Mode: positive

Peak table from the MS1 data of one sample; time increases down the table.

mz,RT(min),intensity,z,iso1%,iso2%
595.583,14.55,1.1e1,-,-,-
137.955,14.55,1.0e1,-,-,-
839.466,14.55,9.1e0,-,-,-
243.880,14.56,5.3e1,-,-,-
113.011,14.56,3.4e1,-,-,-
496.478,14.56,2.9e1,-,-,-
524.499,14.56,2.3e1,-,-,-
596.593,14.56,1.9e1,-,-,-
182.958,14.57,4.5e1,-,-,-
284.902,14.57,2.7e1,-,-,-
506.465,14.57,2.1e1,-,-,-
539.179,14.57,2.1e1,-,-,-
512.484,14.57,1.6e1,-,-,-
672.637,14.57,1.1e1,-,-,-
625.619,14.57,9.1e0,-,-,-
505.234,14.58,5.0e1,-,-,-
492.442,14.58,3.2e1,1,31,-
101.068,14.58,3.2e1,-,-,-
480.436,14.58,2.8e1,-,-,-
597.624,14.58,1.2e1,-,-,-
114.010,14.58,9.1e0,-,-,-
311.251,14.59,2.6e1,-,-,-
454.433,14.59,2.1e1,-,-,-
144.982,14.59,1.4e1,-,-,-
141.979,14.60,4.1e1,-,-,-
157.078,14.60,2.8e1,-,-,-
536.512,14.60,2.2e1,-,-,-
548.497,14.60,2.1e1,-,-,-
632.597,14.60,2.0e1,-,-,-
301.143,14.60,1.0e1,-,-,-
449.245,14.60,8.6e0,-,-,-
117.964,14.60,8.1e0,-,-,-
440.405,14.60,8.1e0,-,-,-
468.441,14.60,2.7e1,-,-,-
270.082,14.60,1.5e1,-,-,-
484.463,14.60,1.4e1,-,-,-
355.271,14.60,1.2e1,-,-,-
470.459,14.61,2.1e1,-,-,-
686.623,14.61,1.1e1,-,-,-
646.604,14.62,1.7e1,-,-,-
593.564,14.62,1.2e1,-,-,-
520.476,14.63,2.6e1,-,-,-
544.463,14.63,1.6e1,-,-,-
505.450,14.63,1.1e1,-,-,-
100.953,14.63,9.5e0,-,-,-
291.877,14.63,8.6e0,-,-,-
482.456,14.64,3.1e1,-,-,-
534.483,14.64,2.8e1,-,-,-
636.629,14.64,2.6e1,-,-,-
186.975,14.65,3.5e1,-,-,-
245.870,14.65,2.5e1,-,-,-
618.584,14.65,2.3e1,-,-,-
568.560,14.65,2.3e1,-,-,-
538.526,14.65,2.1e1,-,-,-
286.905,14.65,1.0e1,-,-,-
526.415,14.65,9.6e0,-,-,-
341.256,14.65,9.1e0,-,-,-
610.600,14.65,2.3e1,-,-,-
484.470,14.65,1.9e1,-,-,-
505.236,14.66,5.2e1,-,-,-
637.292,14.67,6.3e1,1,29,-
606.575,14.67,2.9e1,-,-,-
399.304,14.67,1.6e1,-,-,-
101.006,14.68,1.4e1,-,-,-
302.970,14.68,1.3e1,-,-,-
659.274,14.69,2.7e1,-,-,-
604.566,14.69,2.6e1,-,-,-
110.015,14.69,1.7e1,-,-,-
464.405,14.69,1.3e1,-,-,-
113.963,14.69,1.0e1,-,-,-
684.622,14.69,9.1e0,-,-,-
313.264,14.70,6.0e1,-,-,-
512.508,14.70,2.5e1,-,-,-
464.415,14.70,1.5e1,-,-,-
609.608,14.70,1.4e1,-,-,-
143.062,14.70,1.2e1,-,-,-
608.589,14.71,2.2e1,-,-,-
470.451,14.71,1.6e1,-,-,-
690.665,14.71,1.4e1,-,-,-
455.448,14.71,9.1e0,-,-,-
636.639,14.71,1.9e1,-,-,-
591.549,14.71,1.4e1,-,-,-
140.991,14.72,5.1e1,-,-,-
141.984,14.72,3.9e1,-,-,-
578.548,14.72,3.5e1,-,-,-
576.543,14.72,2.2e1,-,-,-
620.582,14.72,2.0e1,-,-,-
600.532,14.72,1.8e1,-,-,-
665.666,14.72,1.5e1,-,-,-
467.261,14.72,1.3e1,-,-,-
583.585,14.72,1.1e1,-,-,-
566.547,14.73,3.9e1,-,-,-
142.983,14.73,2.0e1,-,-,-
549.490,14.73,1.8e1,-,-,-
158.955,14.73,1.7e1,-,-,-
556.572,14.73,1.2e1,-,-,-
604.560,14.74,3.0e1,-,-,-
492.447,14.74,2.9e1,-,-,-
588.537,14.74,2.3e1,-,-,-
450.396,14.74,1.1e1,-,-,-
518.457,14.75,2.3e1,-,-,-
165.982,14.75,1.9e1,-,-,-
511.476,14.75,1.8e1,-,-,-
664.646,14.75,1.7e1,-,-,-
469.431,14.75,1.3e1,-,-,-
137.957,14.75,8.1e0,-,-,-
498.489,14.76,2.3e1,-,-,-
674.659,14.76,1.7e1,-,-,-
453.775,14.76,1.5e1,-,-,-
527.522,14.76,9.1e0,-,-,-
494.448,14.76,3.3e1,-,-,-
536.506,14.76,2.9e1,-,-,-
579.552,14.76,2.4e1,-,-,-
284.906,14.76,2.3e1,-,-,-
537.509,14.76,2.0e1,-,-,-
569.562,14.76,1.7e1,-,-,-
311.247,14.76,1.3e1,-,-,-
244.876,14.76,1.3e1,-,-,-
479.423,14.76,9.1e0,-,-,-
313.267,14.77,5.7e1,-,-,-
592.562,14.77,3.8e1,-,-,-
138.969,14.77,1.9e1,-,-,-
607.584,14.77,1.8e1,-,-,-
466.244,14.77,1.2e1,-,-,-
100.955,14.77,8.3e0,-,-,-
622.599,14.78,3.3e1,-,-,-
522.495,14.78,3.2e1,-,-,-
560.501,14.78,2.3e1,-,-,-
523.474,14.78,1.8e1,-,-,-
509.484,14.78,1.7e1,-,-,-
675.641,14.78,1.0e1,-,-,-
590.539,14.79,3.8e1,-,-,-
534.490,14.79,3.8e1,-,-,-
648.626,14.79,2.7e1,-,-,-
523.492,14.79,2.2e1,-,-,-
520.477,14.80,3.8e1,-,-,-
554.548,14.80,2.9e1,-,-,-
582.556,14.80,2.9e1,-,-,-
495.465,14.80,2.0e1,-,-,-
243.878,14.81,5.9e1,-,-,-
676.656,14.81,1.9e1,-,-,-
141.973,14.82,4.8e1,-,-,-
468.439,14.82,2.8e1,-,-,-
606.582,14.82,3.8e1,-,-,-
482.463,14.82,3.5e1,-,-,-
588.537,14.82,2.4e1,-,-,-
142.989,14.82,2.2e1,-,-,-
550.515,14.83,4.0e1,-,-,-
646.614,14.83,2.2e1,-,-,-
507.463,14.83,2.1e1,-,-,-
478.431,14.83,2.1e1,-,-,-
535.483,14.83,1.9e1,-,-,-
470.461,14.83,1.9e1,-,-,-
581.570,14.83,1.7e1,-,-,-
508.480,14.84,4.6e1,-,-,-
524.506,14.84,4.2e1,-,-,-
604.574,14.84,3.1e1,-,-,-
582.571,14.84,2.3e1,-,-,-
137.963,14.84,1.2e1,-,-,-
140.988,14.85,4.4e1,-,-,-
115.960,14.85,2.2e1,-,-,-
244.882,14.85,1.1e1,-,-,-
467.276,14.85,1.0e1,-,-,-
450.409,14.85,9.1e0,-,-,-
536.504,14.86,4.9e1,-,-,-
245.867,14.86,2.5e1,-,-,-
611.608,14.86,1.9e1,-,-,-
662.625,14.86,1.8e1,-,-,-
314.285,14.86,9.1e0,-,-,-
447.235,14.87,1.6e1,-,-,-
677.662,14.87,1.2e1,-,-,-
140.993,14.87,4.4e1,-,-,-
282.272,14.87,3.2e1,-,-,-
549.499,14.87,2.2e1,-,-,-
654.593,14.87,1.7e1,-,-,-
570.463,14.87,1.5e1,-,-,-
464.408,14.87,1.2e1,-,-,-
529.239,14.87,1.0e1,-,-,-
482.451,14.88,3.6e1,-,-,-
516.438,14.88,1.7e1,-,-,-
549.514,14.88,1.6e1,-,-,-
507.442,14.88,1.5e1,-,-,-
145.953,14.89,4.3e1,-,-,-
614.549,14.89,2.0e1,-,-,-
514.519,14.89,1.3e1,-,-,-
485.281,14.89,1.1e1,-,-,-
141.976,14.90,5.6e1,-,-,-
313.260,14.90,4.8e1,-,-,-
157.081,14.90,3.4e1,-,-,-
632.598,14.90,3.2e1,-,-,-
532.472,14.90,3.0e1,-,-,-
245.871,14.90,2.8e1,-,-,-
624.609,14.90,2.8e1,-,-,-
558.489,14.90,2.0e1,-,-,-
527.529,14.90,1.2e1,-,-,-
622.614,14.91,3.5e1,-,-,-
574.528,14.91,3.3e1,-,-,-
492.440,14.91,3.1e1,-,-,-
523.492,14.91,2.4e1,-,-,-
662.637,14.91,1.9e1,-,-,-
